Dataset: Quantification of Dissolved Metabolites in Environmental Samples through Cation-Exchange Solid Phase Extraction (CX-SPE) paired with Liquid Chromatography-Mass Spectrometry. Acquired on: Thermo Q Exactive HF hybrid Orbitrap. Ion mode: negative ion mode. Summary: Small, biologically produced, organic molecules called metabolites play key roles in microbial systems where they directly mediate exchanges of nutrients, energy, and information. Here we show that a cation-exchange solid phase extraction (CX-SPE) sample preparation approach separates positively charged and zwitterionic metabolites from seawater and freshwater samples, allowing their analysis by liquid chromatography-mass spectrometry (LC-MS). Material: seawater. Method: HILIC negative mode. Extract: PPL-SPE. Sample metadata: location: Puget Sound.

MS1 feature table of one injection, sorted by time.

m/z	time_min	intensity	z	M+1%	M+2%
281.140	1.63	2.8e5	-	-	-
177.055	1.63	2.4e5	-	-	-
319.155	1.63	2.0e5	-	-	-
377.125	1.63	1.9e5	-	-	-
209.118	1.63	1.6e5	-	-	-
277.156	1.63	1.3e5	-	-	-
335.187	1.63	8.6e4	-	-	-
247.098	1.63	8.5e4	-	-	-
323.078	1.63	8.2e4	-	-	-
387.146	1.63	7.5e4	-	-	-
353.088	1.63	7.4e4	-	-	-
314.209	1.63	7.1e4	-	-	-
310.139	1.63	5.7e4	-	-	-
243.171	1.65	3.5e5	-	-	-
363.145	1.65	3.2e5	-	-	-
349.130	1.65	3.2e5	-	-	-
321.135	1.65	3.1e5	-	-	-
323.150	1.65	2.7e5	-	-	-
293.140	1.65	2.6e5	-	-	-
251.129	1.65	2.3e5	-	-	-
291.124	1.65	2.1e5	-	-	-
305.104	1.65	2.1e5	-	-	-
305.140	1.65	2.0e5	-	-	-
317.140	1.65	1.9e5	-	-	-
361.130	1.65	1.9e5	-	-	-
103.039	1.65	1.6e5	-	-	-
307.156	1.65	1.5e5	-	-	-
407.135	1.65	1.4e5	-	-	-
295.155	1.65	1.3e5	-	-	-
359.150	1.65	1.2e5	-	-	-
331.119	1.65	1.2e5	-	-	-
351.182	1.65	1.1e5	-	-	-
245.049	1.65	1.1e5	-	-	-
403.140	1.65	1.1e5	-	-	-
345.171	1.65	9.9e4	-	-	-
275.129	1.65	9.5e4	-	-	-
347.187	1.65	9.4e4	-	-	-
148.112	1.65	9.3e4	-	-	-
433.187	1.65	9.2e4	-	-	-
317.103	1.65	8.6e4	-	-	-
435.166	1.65	8.3e4	-	-	-
373.166	1.65	8.1e4	-	-	-
409.187	1.65	7.7e4	-	-	-
339.182	1.65	7.1e4	-	-	-
181.050	1.65	7.0e4	-	-	-
149.096	1.65	6.8e4	-	-	-
297.171	1.65	6.3e4	-	-	-
347.150	1.66	2.3e5	-	-	-
319.119	1.66	2.0e5	-	-	-
163.076	1.66	1.7e5	-	-	-
321.171	1.66	1.4e5	-	-	-
265.145	1.66	1.4e5	-	-	-
303.124	1.66	1.1e5	-	-	-
61.027	1.66	9.4e4	-	-	-
259.119	1.66	9.1e4	-	-	-
329.140	1.66	9.0e4	-	-	-
271.156	1.66	8.3e4	-	-	-
335.078	1.66	8.2e4	-	-	-
423.130	1.66	8.1e4	-	-	-
405.192	1.66	7.9e4	-	-	-
243.160	1.66	7.9e4	-	-	-
267.161	1.66	7.7e4	-	-	-
391.104	1.66	7.2e4	-	-	-
359.114	1.66	6.8e4	-	-	-
99.008	1.66	6.7e4	-	-	-
141.091	1.66	6.6e4	-	-	-
309.135	1.68	3.4e5	-	-	-
267.124	1.68	2.9e5	-	-	-
265.108	1.68	2.8e5	-	-	-
263.129	1.68	2.2e5	-	-	-
356.759	1.68	1.8e5	-	-	-
358.757	1.68	1.7e5	-	-	-
363.182	1.68	1.5e5	-	-	-
221.118	1.68	1.5e5	-	-	-
345.135	1.68	1.5e5	-	-	-
318.861	1.68	1.4e5	-	-	-
331.156	1.68	1.2e5	-	-	-
233.082	1.68	1.0e5	-	-	-
195.029	1.68	9.9e4	-	-	-
213.022	1.68	9.8e4	-	-	-
289.145	1.68	8.0e4	-	-	-
261.077	1.68	7.3e4	-	-	-
293.103	1.70	3.0e5	-	-	-
349.166	1.70	2.4e5	-	-	-
242.176	1.70	2.4e5	-	-	-
337.166	1.70	2.3e5	-	-	-
379.177	1.70	2.0e5	-	-	-
249.113	1.70	1.9e5	-	-	-
201.149	1.70	1.6e5	-	-	-
333.171	1.70	1.5e5	-	-	-
347.114	1.70	1.5e5	-	-	-
315.145	1.70	1.4e5	-	-	-
261.113	1.70	1.3e5	-	-	-
235.134	1.70	1.1e5	-	-	-
291.088	1.70	1.1e5	-	-	-
289.108	1.70	9.6e4	-	-	-
349.093	1.70	9.5e4	-	-	-
95.975	1.70	9.2e4	-	-	-
417.156	1.70	8.8e4	-	-	-
175.076	1.70	8.3e4	-	-	-
